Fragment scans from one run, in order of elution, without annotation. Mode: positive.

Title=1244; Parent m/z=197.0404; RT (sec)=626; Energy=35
77.0567 (2);
81.0229 (3);
84.0771 (2);
95.0905 (1);
97.0682 (2);
104.9534 (7);
109.0418 (5);
113.0485 (3);
114.0196 (2);
119.0246 (6);
127.0781 (3);
129.1257 (1);
133.1047 (3);
134.9857 (14);
138.0111 (2);
139.1110 (10);
140.0688 (5);
141.0709 (9);
150.8944 (100);
152.9871 (8);
153.9370 (3);
155.1928 (11);
155.9144 (34);
161.0044 (3);
168.9745 (10);
173.8363 (2);
176.0204 (20);
178.0053 (1);
179.1134 (44)

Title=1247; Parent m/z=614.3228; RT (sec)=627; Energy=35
308.2480 (19);
344.6966 (6);
381.8825 (3);
467.3876 (2);
525.3118 (12);
526.0776 (5);
528.8997 (5);
553.4409 (48);
569.0986 (19);
570.0442 (3);
570.9135 (12);
577.9201 (41);
580.7910 (7);
591.4368 (100);
595.9948 (44);
596.9398 (13);
600.1700 (16);
602.1281 (32);
603.2133 (23);
604.3918 (16);
609.1199 (19);
611.4290 (15)

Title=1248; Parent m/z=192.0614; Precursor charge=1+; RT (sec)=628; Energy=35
103.0229 (1);
110.9346 (1);
121.1505 (1);
127.1461 (1);
135.9973 (4);
144.9463 (1);
145.9790 (3);
147.1716 (4);
147.8902 (2);
149.8975 (38);
150.9404 (100);
151.9360 (2);
154.9930 (2);
156.1007 (12);
161.1504 (2);
164.1025 (21);
169.0332 (9);
171.0044 (22);
172.9746 (1);
174.1270 (27);
176.9501 (27);
177.8769 (1);
179.9630 (12)

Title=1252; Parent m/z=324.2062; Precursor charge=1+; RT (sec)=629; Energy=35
212.1379 (3);
268.1589 (100)

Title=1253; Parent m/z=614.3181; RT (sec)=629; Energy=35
364.3460 (6);
404.1740 (17);
494.2740 (9);
499.7152 (6);
501.2475 (7);
518.4680 (17);
529.0621 (17);
553.5908 (35);
585.4117 (23);
586.8083 (17);
591.1641 (13);
595.8326 (46);
597.2896 (17);
598.8568 (46);
599.7464 (100)

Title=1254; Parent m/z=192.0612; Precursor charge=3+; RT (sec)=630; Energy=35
84.0638 (3);
93.0467 (1);
93.8597 (1);
103.0902 (2);
109.0199 (3);
114.6036 (1);
119.0385 (8);
144.9933 (1);
146.1621 (2);
146.9085 (2);
148.0537 (5);
149.8802 (28);
150.8613 (100);
156.0741 (13);
164.0000 (22);
165.9112 (2);
170.8926 (10);
171.5432 (5);
173.1690 (5);
174.0498 (28);
174.9632 (4);
176.8136 (34);
179.4831 (11);
180.3478 (9);
181.7493 (1);
182.9396 (10);
194.9641 (1);
200.4705 (6);
205.6079 (4);
229.9807 (2);
230.7239 (3);
237.2594 (2);
245.3604 (2);
253.3746 (1);
271.2154 (2);
312.8395 (2)

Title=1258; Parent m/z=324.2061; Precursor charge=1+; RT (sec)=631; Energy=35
212.0406 (3);
268.1551 (100)

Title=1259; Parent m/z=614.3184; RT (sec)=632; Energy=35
331.0582 (24);
463.9927 (54);
530.1142 (57);
538.2382 (11);
552.9885 (21);
568.0110 (92);
568.9151 (31);
577.9010 (10);
583.7936 (32);
591.1523 (80);
596.0922 (100)

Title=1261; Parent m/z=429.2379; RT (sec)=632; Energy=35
137.0216 (5);
146.9478 (18);
163.1184 (8);
172.8785 (10);
177.0763 (4);
185.2312 (4);
191.1219 (10);
202.9467 (4);
232.7813 (8);
266.0583 (3);
270.0355 (6);
271.0671 (8);
283.2178 (8);
285.1595 (19);
289.2062 (4);
293.0076 (14);
314.8640 (64);
340.9011 (27);
345.0202 (18);
358.1931 (12);
367.0782 (4);
369.4176 (5);
383.0735 (64);
384.8218 (48);
387.1794 (10);
387.9315 (11);
389.2475 (11);
400.8773 (51);
404.1089 (14);
411.5060 (100);
418.2065 (15);
420.3130 (19)

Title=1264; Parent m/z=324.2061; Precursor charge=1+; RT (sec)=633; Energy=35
212.1271 (3);
268.1564 (100)

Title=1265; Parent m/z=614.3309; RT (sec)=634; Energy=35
461.5482 (13);
462.7802 (10);
467.7427 (44);
478.1288 (17);
527.3535 (16);
528.0524 (16);
530.1789 (100);
531.0046 (11);
540.3699 (32);
546.0287 (30);
553.7400 (26);
566.0748 (10);
567.8007 (67);
569.0563 (13);
590.6602 (41);
595.7498 (16);
597.0710 (53)

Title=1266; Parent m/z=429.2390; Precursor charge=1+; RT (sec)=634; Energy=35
136.9862 (6);
159.0793 (3);
182.8038 (4);
191.1696 (15);
206.9545 (10);
236.9453 (6);
269.0199 (8);
270.1214 (14);
274.9666 (4);
276.8177 (4);
283.0568 (12);
285.2922 (21);
286.2596 (5);
286.9666 (5);
288.2722 (5);
289.1988 (6);
290.8812 (11);
292.7711 (100);
315.3098 (31);
329.9595 (6);
337.1816 (4);
343.0726 (38);
344.8265 (50);
357.3270 (25);
360.9933 (17);
383.0121 (51);
384.2425 (10);
393.6685 (29);
401.0252 (31);
401.7646 (5);
411.2775 (53);
414.7631 (8);
420.1569 (32)

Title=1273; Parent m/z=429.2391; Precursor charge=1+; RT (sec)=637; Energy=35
174.0137 (2);
175.0257 (2);
176.8542 (2);
192.9508 (2);
206.9427 (5);
209.0989 (1);
260.7863 (1);
269.1640 (3);
274.3057 (2);
274.9601 (3);
276.8576 (29);
281.1429 (2);
290.7438 (21);
292.7549 (100);
318.9726 (3);
321.1127 (2);
341.3882 (1);
342.8320 (18);
344.9045 (80);
353.2407 (1);
354.9297 (1);
360.7171 (5);
370.2919 (5);
382.9167 (10);
388.2405 (2);
393.6914 (2);
399.7680 (1);
414.9301 (2)

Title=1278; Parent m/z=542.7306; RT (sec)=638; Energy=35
206.8398 (9);
290.8719 (100);
306.8680 (3);
322.9034 (1);
374.6936 (57);
375.3952 (2);
390.9559 (15);
405.8143 (1);
406.8796 (5);
456.7012 (3);
459.2678 (4)

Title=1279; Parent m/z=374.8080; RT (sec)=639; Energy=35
206.9016 (1);
223.0605 (6);
290.7431 (100)

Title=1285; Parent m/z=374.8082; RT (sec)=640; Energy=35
206.9294 (1);
222.9697 (3);
290.7860 (100)

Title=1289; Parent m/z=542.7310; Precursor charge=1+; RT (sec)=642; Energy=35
206.8252 (1);
290.8459 (12);
374.6235 (6);
458.5555 (100)

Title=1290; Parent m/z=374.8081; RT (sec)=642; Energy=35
223.0614 (2);
290.7573 (100)

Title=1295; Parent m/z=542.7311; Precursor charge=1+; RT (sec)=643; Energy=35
290.7802 (13);
458.5620 (100)

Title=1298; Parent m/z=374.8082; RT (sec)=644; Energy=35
223.0645 (2);
290.7746 (100)

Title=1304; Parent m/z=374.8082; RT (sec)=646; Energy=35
223.1230 (1);
290.7904 (100)

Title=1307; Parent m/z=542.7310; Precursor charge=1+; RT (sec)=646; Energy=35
290.8255 (13);
374.5989 (5);
458.5614 (100)

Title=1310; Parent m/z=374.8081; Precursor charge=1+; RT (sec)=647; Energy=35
290.7417 (100)

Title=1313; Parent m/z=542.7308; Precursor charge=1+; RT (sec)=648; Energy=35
206.9243 (7);
290.8090 (100);
390.9006 (1)

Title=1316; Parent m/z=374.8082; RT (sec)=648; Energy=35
290.7077 (100)

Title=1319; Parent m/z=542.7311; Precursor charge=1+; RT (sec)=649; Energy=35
206.9123 (1);
290.8476 (12);
374.5755 (6);
458.5385 (100)

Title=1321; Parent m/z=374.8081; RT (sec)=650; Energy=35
290.7517 (100)

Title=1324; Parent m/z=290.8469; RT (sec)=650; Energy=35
122.8586 (3);
206.8115 (100)

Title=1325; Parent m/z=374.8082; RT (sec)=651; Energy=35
214.9030 (2);
290.7373 (100)

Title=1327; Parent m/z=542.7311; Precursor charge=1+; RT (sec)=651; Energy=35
206.8848 (1);
290.7823 (12);
458.6830 (100)

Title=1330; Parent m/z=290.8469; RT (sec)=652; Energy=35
122.8505 (2);
206.8352 (100)

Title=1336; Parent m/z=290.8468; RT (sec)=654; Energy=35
122.9254 (2);
206.8309 (100)

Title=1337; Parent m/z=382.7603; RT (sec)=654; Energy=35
214.9297 (2);
298.7599 (100)

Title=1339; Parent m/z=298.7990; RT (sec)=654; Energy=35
214.7954 (100)

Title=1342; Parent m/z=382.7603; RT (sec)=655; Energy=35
214.8470 (2);
298.7731 (100)

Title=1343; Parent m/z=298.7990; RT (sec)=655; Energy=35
214.7803 (100)

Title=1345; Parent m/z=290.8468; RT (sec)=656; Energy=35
122.9084 (2);
206.7954 (100)

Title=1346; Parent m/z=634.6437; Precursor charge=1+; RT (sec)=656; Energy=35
382.7299 (7);
550.5768 (100);
592.7103 (2)

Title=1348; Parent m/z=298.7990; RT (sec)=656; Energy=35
214.8101 (100)

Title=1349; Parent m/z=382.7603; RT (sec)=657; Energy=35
214.9290 (1);
298.7805 (100)

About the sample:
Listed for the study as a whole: Petroselinum crispum, blank sample
MS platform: LTQ-FT (Thermo Fisher Scientific)
Run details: tissue: shoot; organism: Petroselinum crispum; cultivar: Paramount; treatment: cultivation shelf grown, 34S labeled
Study: LC-MS analysis of parsley
